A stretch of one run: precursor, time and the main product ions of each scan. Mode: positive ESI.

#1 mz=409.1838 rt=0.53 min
LARGE	409.1835
MEDIUM	407.1891
SMALL	86.1004; 89.0625; 99.0442; 110.0619; 120.0434; 122.0718; 128.0891; 132.1044; 139.1118; 166.0575; 173.1571; 182.0795; 195.9421; 206.0340; 207.0127; 207.0589; 208.1066; 212.9444; 230.0488; 246.8626; 271.1564; 276.1158; 278.0486; 290.9817; 298.0424; 298.2644; 308.8746; 320.1625; 349.1841; 355.1568; 367.2129; 370.4580; 406.7172; 407.0973

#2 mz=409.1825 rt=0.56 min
LARGE	409.1833
MEDIUM	407.1916
SMALL	84.0820; 119.0526; 119.0886; 129.0501; 132.9865; 133.0941; 134.9894; 136.0345; 136.0736; 161.0696; 170.1380; 176.9815; 178.9828; 182.0807; 185.0903; 192.0559; 199.1104; 201.0387; 206.8598; 210.2329; 223.0122; 256.2784; 261.1270; 277.0946; 288.1298; 293.0695; 310.1878; 311.1190; 321.2167; 341.9263; 349.1838; 350.1889; 358.2181; 407.4879

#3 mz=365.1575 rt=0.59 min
LARGE	365.1556
MEDIUM	363.1610
SMALL	91.0563; 99.0425; 132.0987; 133.9599; 137.1350; 144.0813; 150.0756; 155.0687; 162.0643; 166.1171; 167.0733; 184.0565; 203.1017; 214.0381; 216.0344; 217.0116; 218.0337; 233.0731; 247.1502; 248.8752; 259.1094; 281.0745; 284.9285; 290.0285; 291.9377; 301.0772; 305.1529; 306.1693; 323.8795; 337.1692; 339.2113; 347.1042; 348.1743; 359.6500

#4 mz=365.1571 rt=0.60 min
LARGE	365.1564
MEDIUM	363.1609
SMALL	81.0287; 88.0506; 119.0855; 132.0995; 137.0325; 138.8809; 141.1050; 170.0559; 177.1114; 181.1096; 183.0686; 185.0454; 189.1242; 197.0815; 198.8639; 214.9620; 234.1017; 235.0330; 237.1472; 259.1047; 264.1503; 267.1197; 278.9558; 283.1435; 284.7122; 300.1102; 305.1868; 320.0733; 321.1205; 342.1920; 344.0587; 355.2100; 357.2386; 363.1021

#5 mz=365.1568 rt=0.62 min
LARGE	365.1555
MEDIUM	363.1647
SMALL	83.0217; 89.0419; 112.0213; 117.0545; 118.0854; 121.0665; 122.0557; 142.9074; 152.0624; 153.0633; 166.0829; 178.1137; 183.0890; 198.0665; 214.9779; 216.1043; 217.0837; 222.0759; 230.0793; 231.0194; 237.0793; 244.0286; 254.0119; 270.1191; 289.8764; 292.8143; 292.9613; 301.1261; 301.1678; 302.1015; 303.1194; 350.1215; 363.0648; 363.0844

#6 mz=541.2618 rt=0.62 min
LARGE	541.2607
SMALL	89.0600; 109.0288; 114.0659; 133.0826; 146.9027; 157.1353; 159.0272; 165.0588; 177.1071; 228.0834; 233.0686; 236.9918; 247.1287; 255.0088; 262.0628; 267.2771; 268.0728; 277.1039; 282.1903; 301.0620; 321.0836; 352.1202; 368.0654; 372.1767; 376.0559; 382.1772; 390.9163; 463.1809; 481.0650; 481.2553; 496.5373; 503.3552; 538.1758; 539.1417; 539.2671

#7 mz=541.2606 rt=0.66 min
LARGE	541.2620
SMALL	120.0806; 126.0510; 144.0782; 156.0429; 166.0232; 177.0734; 179.1763; 182.0812; 183.0276; 185.0556; 187.0885; 188.0202; 198.1087; 213.0845; 224.0999; 233.1591; 236.0872; 243.0739; 265.1673; 270.9724; 294.0558; 305.1509; 349.1221; 354.9810; 377.9442; 382.0835; 394.1540; 417.2043; 443.1022; 460.7154; 481.0865; 481.2621; 510.2253; 539.2098; 539.2711

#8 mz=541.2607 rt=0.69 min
LARGE	541.2634
MEDIUM	539.2688
SMALL	81.0310; 118.0837; 136.0622; 137.0049; 177.1157; 190.0783; 195.1146; 200.9702; 207.0667; 210.0823; 227.0616; 234.9841; 236.0956; 240.9118; 245.9744; 247.0145; 247.1946; 256.1198; 296.9577; 299.1613; 378.0331; 407.1518; 418.0724; 460.9428; 468.9631; 473.9849; 481.2604; 482.0847; 495.1791; 538.2272; 538.2663; 538.7086; 539.1877; 539.2214

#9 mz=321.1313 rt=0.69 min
LARGE	319.1377; 321.1345
MEDIUM	205.0863; 319.1791
SMALL	83.0584; 124.0770; 144.1032; 147.0432; 147.0772; 148.0644; 151.1267; 158.1254; 160.0984; 163.0287; 173.0918; 173.1274; 184.0287; 185.0992; 188.9242; 199.0892; 203.0430; 232.0524; 244.1131; 251.0820; 257.1011; 259.1017; 259.8138; 261.1298; 274.1429; 275.0994; 277.0938; 285.1495; 302.1654; 303.1376; 304.1371; 319.0989

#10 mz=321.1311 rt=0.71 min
LARGE	319.1354; 321.1312
MEDIUM	82.0803; 144.1193; 201.1277; 269.9965; 305.1462
SMALL	81.0366; 89.0585; 116.9636; 130.9766; 131.0036; 137.0349; 150.0619; 165.1023; 178.1183; 182.0791; 185.0810; 188.0743; 202.0625; 202.1200; 214.9617; 222.0048; 223.0912; 229.1256; 233.0650; 235.0693; 258.1373; 261.1221; 264.0174; 276.0595; 277.0999; 294.0181; 294.2239; 304.1435; 319.1887

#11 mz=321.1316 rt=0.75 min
LARGE	319.1358; 321.1288
MEDIUM	173.1292
SMALL	77.0207; 84.9554; 86.0575; 86.0945; 110.0696; 120.0788; 122.0753; 130.0905; 140.1012; 144.0798; 153.0670; 154.1098; 183.0913; 188.0347; 207.0531; 208.0567; 209.9495; 220.0887; 233.0992; 240.9935; 251.0091; 258.1219; 259.7202; 274.0057; 277.0984; 278.1024; 280.2668; 281.0473; 285.8890; 302.0866; 302.1233; 312.9433; 319.0414

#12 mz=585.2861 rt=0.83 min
LARGE	585.2892
MEDIUM	583.2903
SMALL	90.0524; 90.0631; 115.0530; 135.0435; 142.0528; 155.0687; 174.0918; 175.0303; 204.0398; 213.0180; 224.0943; 225.1438; 233.0645; 244.1380; 279.0452; 280.0046; 288.1156; 302.8809; 319.1319; 339.0620; 407.7536; 409.1525; 417.2619; 452.1033; 459.2216; 459.9045; 477.0068; 514.2482; 525.2670; 543.2154; 545.1716; 545.9515; 559.5974; 583.2100

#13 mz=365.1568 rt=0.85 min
LARGE	363.1593; 365.1591
MEDIUM	305.1618
SMALL	90.9461; 110.9755; 152.0848; 157.0539; 159.1136; 159.9692; 162.9846; 170.1170; 181.0315; 202.8801; 204.0943; 205.0783; 212.0662; 213.0139; 243.0608; 279.0910; 279.9913; 280.9809; 281.0545; 285.0713; 291.9612; 293.9382; 299.0640; 304.9840; 319.1943; 321.1190; 335.2576; 337.2007; 341.0665; 341.1819; 347.1658; 357.2342; 358.0767

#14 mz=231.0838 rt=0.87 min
LARGE	231.0837
MEDIUM	86.0944
SMALL	83.0892; 84.0766; 85.0473; 97.9913; 114.0721; 127.0075; 132.0963; 139.0503; 158.0370; 158.9717; 165.0957; 168.1379; 178.0857; 185.0622; 185.1625; 186.1066; 189.0900; 196.0654; 203.0151; 206.9783; 212.1598; 213.1229; 213.1645; 213.1991

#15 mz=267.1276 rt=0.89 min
LARGE	122.0700; 267.1284
MEDIUM	97.9666; 111.9820; 113.9636; 123.0747; 124.0845; 131.9734; 133.0839; 149.9861; 151.0975; 151.9643; 170.9843; 172.0409; 175.0000; 198.1813; 200.0332; 205.1131; 231.1763; 244.0231; 248.8901
SMALL	85.0641; 110.0696; 125.0571; 125.1269; 148.9624; 148.9858; 149.0244; 149.0839; 154.0152; 160.9871; 178.9896; 185.0614; 194.0834; 243.0395; 265.2468

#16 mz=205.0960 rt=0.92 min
LARGE	188.0708
MEDIUM	118.0614; 146.0604; 189.0724
SMALL	115.0536; 129.1049; 130.0607; 132.0710; 140.1026; 142.0594; 142.9660; 157.0086; 167.0665; 168.9950; 169.0406; 170.0574; 187.1362; 188.1005; 197.2130

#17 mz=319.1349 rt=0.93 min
LARGE	319.1386
MEDIUM	84.0810; 89.0597; 98.0974; 109.0981; 131.9499; 132.0421; 132.0815; 133.0841; 155.0440; 162.9630; 186.0981; 198.9733; 199.0699; 200.0729; 200.9930; 211.9997; 236.0687; 277.1255; 285.8988; 289.0466; 294.9178; 299.0964; 303.1411; 314.9228; 317.1735
SMALL	156.9882; 158.0636; 179.0243; 234.1013; 236.9691; 239.0862; 255.2277; 267.1331; 277.0131; 317.2291

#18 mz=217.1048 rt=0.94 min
LARGE	217.1067
MEDIUM	184.9682
SMALL	82.0694; 109.0222; 116.0645; 129.1051; 131.1673; 147.1183; 153.0426; 155.0620; 162.0507; 162.9987; 175.1121; 198.0761; 202.0423; 204.0482

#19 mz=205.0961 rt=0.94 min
LARGE	188.0704
MEDIUM	82.8876; 117.0592; 118.0631; 130.0658; 132.0807; 146.0587; 152.9454; 159.0874; 170.0613; 181.9498
SMALL	113.9610; 132.1232; 136.0706; 155.9704; 196.0848; 199.0063

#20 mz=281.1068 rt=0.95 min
LARGE	281.1057
MEDIUM	123.0771; 136.0731
SMALL	77.0372; 81.0422; 83.0547; 89.0567; 91.0501; 95.0868; 97.0981; 111.1105; 119.0314; 121.0296; 124.0871; 129.0909; 131.0732; 149.0199; 155.9938; 160.0409; 162.0459; 165.1243; 174.0904; 193.9314; 200.0765; 203.9220; 216.1023; 218.0146; 221.9924; 223.0692; 229.9919; 240.0143; 240.1748; 252.0892; 254.0302; 257.0173; 258.0224

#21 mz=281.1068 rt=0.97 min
LARGE	123.0783; 281.1088
MEDIUM	133.0906; 136.0774; 258.0758
SMALL	97.0994; 121.0834; 125.0967; 127.9374; 137.0118; 142.0324; 142.9546; 146.0416; 149.0240; 159.0518; 166.0753; 171.0399; 172.9458; 173.9880; 177.0226; 182.9178; 187.0051; 192.9303; 192.9996; 215.1375; 216.1061; 217.9668; 224.0989; 229.9947; 234.0519; 239.1320; 261.1261; 262.1292; 264.1437; 275.0098; 279.1015

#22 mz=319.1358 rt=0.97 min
LARGE	319.1399
MEDIUM	81.0677; 84.0796; 135.9643; 147.0322; 152.0307; 152.9688; 159.0913; 163.9047; 163.9742; 170.0506; 187.0719; 190.0654; 198.1124; 205.0799; 207.1051; 211.1146; 225.0429; 227.0377; 229.1219; 254.1507; 262.1287; 274.1363; 289.1262; 294.2025; 299.1358; 300.1937; 303.1341; 317.0938; 317.2230
SMALL	125.0791; 163.0255; 208.9892; 243.1377; 255.0024; 317.1752

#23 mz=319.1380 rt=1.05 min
LARGE	319.1384
MEDIUM	103.9965; 116.0692; 161.1286; 164.1073; 180.0531; 187.0687; 200.1539; 209.1102; 219.9232; 223.0851; 255.2309; 276.9865; 277.2118
SMALL	87.0961; 89.0575; 107.0686; 133.0719; 160.0024; 163.1098; 168.0919; 173.0898; 191.9382; 205.0961; 211.2042; 214.0109; 259.0916; 262.1363; 267.0418; 271.0932; 273.8526; 277.0918; 317.1241; 317.1904; 317.2347

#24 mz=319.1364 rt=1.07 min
LARGE	319.1397
MEDIUM	128.0785; 174.1312; 205.1226; 215.0887; 219.0247; 265.0475; 274.0467; 302.1237
SMALL	81.0690; 86.9149; 113.9644; 116.0013; 120.9406; 132.0684; 134.9484; 143.0252; 158.1186; 159.0849; 163.1478; 185.0846; 189.0917; 193.1108; 200.0663; 202.1221; 209.1054; 220.0943; 229.0720; 233.1524; 261.0112; 279.0077; 283.1331; 290.0710; 303.1418; 307.8488; 317.1077

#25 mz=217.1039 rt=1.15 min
LARGE	217.1035
SMALL	98.9707; 122.0159; 143.1133; 144.0776; 170.0650; 178.0039; 190.1311; 196.1077

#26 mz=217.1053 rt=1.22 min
LARGE	217.1019
MEDIUM	130.0850
SMALL	84.9579; 95.0842; 119.0559; 126.0498; 144.0627; 145.9808; 168.0654; 169.9485; 194.9462; 199.1015; 215.1266

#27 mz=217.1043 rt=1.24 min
LARGE	217.1063
MEDIUM	165.0641
SMALL	97.9840; 109.0956; 112.1111; 122.0672; 128.1053; 128.9172; 132.9914; 136.0588; 141.0494; 170.1559; 182.0666; 189.1603; 193.0060; 195.0699; 198.1784

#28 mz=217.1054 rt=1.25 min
LARGE	217.1038
MEDIUM	101.0177; 107.0499; 113.9655; 131.9746; 172.0953; 172.1341; 204.1299; 208.9407
SMALL	106.0514; 130.9784; 135.0628; 143.9911; 152.0164; 160.0781; 170.0364; 171.1215

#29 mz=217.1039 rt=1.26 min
LARGE	217.1050
MEDIUM	133.9303; 141.0551; 144.0790; 151.9407; 155.9202; 193.0677

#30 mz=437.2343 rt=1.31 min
LARGE	437.2375
SMALL	95.0867; 129.9916; 132.0837; 136.0994; 160.1198; 173.9950; 179.0526; 183.0027; 183.9171; 186.0874; 191.0813; 211.0895; 236.0041; 237.9535; 258.2465; 262.2562; 265.0372; 278.8191; 282.0318; 290.1988; 309.8784; 311.2975; 315.8414; 335.1640; 349.3908; 362.9943; 370.2085; 371.1055; 377.1626; 379.1924; 403.2275; 413.1383; 413.1848; 414.1961; 435.1870

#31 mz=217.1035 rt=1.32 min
LARGE	217.1032
MEDIUM	84.0809; 144.0797; 168.0621; 192.0958; 206.0675
SMALL	80.9479; 100.0223; 109.0890; 113.9652; 148.0611; 156.0647; 177.0032; 200.1082; 203.0311

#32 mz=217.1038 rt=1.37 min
LARGE	217.1055
MEDIUM	128.0587
SMALL	144.0728; 145.0810; 156.1048; 175.0906; 176.0633; 176.9823; 192.0147; 198.1110

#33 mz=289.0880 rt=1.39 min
LARGE	289.0849
MEDIUM	107.0866; 113.9642; 141.0667; 143.1184; 180.1116; 186.9380; 194.9948; 195.9156; 216.0156; 218.0691; 223.9647; 238.0378; 243.1385; 260.1073; 265.0407; 266.0200; 271.0998; 287.0988; 287.1543
SMALL	86.0921; 147.1086; 159.9706; 205.0494; 224.9802; 246.0401

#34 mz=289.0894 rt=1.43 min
LARGE	289.0891
MEDIUM	177.0619; 282.8839
SMALL	79.0552; 90.0546; 97.0726; 107.0467; 123.1177; 133.0168; 134.9957; 139.0023; 141.0679; 148.0460; 162.9851; 165.0532; 170.0828; 171.0362; 175.1031; 179.9536; 198.0009; 203.0434; 215.0948; 220.0020; 221.1362; 229.1559; 229.2353; 237.0758; 238.0075; 243.0901; 243.1480; 252.1567; 259.9997; 260.0238; 262.2455; 287.2015; 287.2383

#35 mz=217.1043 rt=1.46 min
LARGE	217.1023
MEDIUM	84.9556; 113.9597; 115.0337
SMALL	122.0580; 131.9708; 142.1182; 148.0427; 186.9890

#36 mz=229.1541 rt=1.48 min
LARGE	86.0954; 116.0704; 229.1566
MEDIUM	85.0904; 112.1104; 117.0774; 137.0218; 138.0931; 149.0653; 174.9431; 181.9512; 182.1266; 183.0656; 193.1652; 211.1003
SMALL	121.0704; 130.0817; 159.9724; 186.9564; 190.9570; 203.9370; 204.9659; 223.0445

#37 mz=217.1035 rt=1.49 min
LARGE	217.1060
MEDIUM	90.9479; 144.0786; 194.9456
SMALL	115.9611; 130.1189; 170.0497; 171.1169; 201.9168; 204.9630; 208.9872; 212.9532

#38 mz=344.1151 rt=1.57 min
LARGE	237.0570
MEDIUM	181.0831; 238.0631; 327.2023
SMALL	87.0426; 89.0582; 109.0629; 115.0522; 133.0868; 134.0205; 149.0142; 171.1131; 175.0727; 177.0349; 177.1109; 179.0167; 191.0110; 191.0650; 193.0269; 196.9011; 205.0853; 206.0889; 213.9755; 225.0584; 239.0638; 239.1426; 274.8622; 283.1168; 283.1820; 285.1632; 303.0393; 326.1070; 327.1159; 328.2028; 329.2066; 342.1858

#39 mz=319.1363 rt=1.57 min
LARGE	123.1192; 148.0153; 153.0061; 164.0174; 175.0278; 181.0915; 181.1969; 190.0756; 211.0825; 217.0450; 231.0793; 303.1369
MEDIUM	133.0725; 146.9901; 168.0710; 174.9003; 191.0215; 260.1200; 261.1296; 282.0039; 301.1572; 304.0391

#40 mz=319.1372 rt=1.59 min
LARGE	319.1379
MEDIUM	87.0429; 121.0298; 142.1614
SMALL	84.9594; 86.0947; 88.0753; 141.1270; 143.1196; 144.8924; 146.0662; 151.0412; 158.0765; 167.0382; 170.8796; 172.1109; 198.0856; 205.0185; 212.0955; 213.1592; 214.1285; 215.0714; 216.0626; 225.1257; 236.0030; 240.9094; 246.0639; 250.0310; 257.0441; 274.8477; 277.0711; 283.1124; 288.0112; 302.1059; 306.9814; 317.2115

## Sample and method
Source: Homo sapiens
Instrument: maXis
Method: maXis QTOF LC-MS
Title: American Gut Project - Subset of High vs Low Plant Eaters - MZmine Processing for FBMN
